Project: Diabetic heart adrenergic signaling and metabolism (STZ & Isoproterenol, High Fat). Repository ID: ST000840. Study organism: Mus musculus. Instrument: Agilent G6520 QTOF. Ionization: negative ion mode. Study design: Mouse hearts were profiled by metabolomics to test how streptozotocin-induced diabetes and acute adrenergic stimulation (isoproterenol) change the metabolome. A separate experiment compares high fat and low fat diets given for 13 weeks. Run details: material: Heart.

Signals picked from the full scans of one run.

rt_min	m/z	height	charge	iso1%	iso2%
9.36	352.864	3.7e3	-	-	-
9.36	162.961	2.3e3	-	-	-
9.38	141.018	1.4e4	-	-	-
9.39	246.899	8.1e3	-	-	-
9.39	294.905	4.1e3	-	-	-
9.39	334.898	2.1e3	-	-	-
9.41	458.828	1.8e3	-	-	-
9.43	228.933	5.1e3	-	-	-
9.44	248.896	3.0e3	-	-	-
9.44	400.870	2.0e3	-	-	-
9.48	271.101	2.1e3	-	-	-
9.48	181.008	2.0e3	-	-	-
9.49	122.969	1.2e4	-	-	-
9.49	180.928	4.9e3	-	-	-
9.51	233.003	1.8e3	-	-	-
9.52	240.883	2.9e3	-	-	-
9.56	286.893	4.1e3	-	-	-
9.57	247.048	2.9e3	-	-	-
9.57	392.856	2.0e3	-	-	-
9.59	233.045	2.0e3	-	-	-
9.61	156.956	1.8e3	-	-	-
9.67	304.858	4.1e3	-	-	-
9.74	211.080	1.8e3	-	-	-
9.92	256.852	4.1e3	-	-	-
9.94	200.890	2.9e3	-	-	-
9.96	258.849	3.7e3	-	-	-
9.96	391.289	2.1e3	-	-	-
9.97	198.894	4.6e3	-	-	-
10.04	92.929	3.9e3	-	-	-
10.04	232.925	3.1e3	1	23	-
10.04	150.888	2.2e3	-	-	-
10.04	197.809	2.0e3	-	-	-
10.04	250.835	1.9e3	-	-	-
10.06	94.926	2.6e3	-	-	-
10.06	208.935	2.3e3	-	-	-
10.07	152.885	2.7e3	-	-	-
10.07	194.908	2.6e3	-	-	-
10.07	268.801	2.3e3	-	-	-
10.16	240.883	2.1e3	-	-	-
10.17	352.863	2.2e3	-	-	-
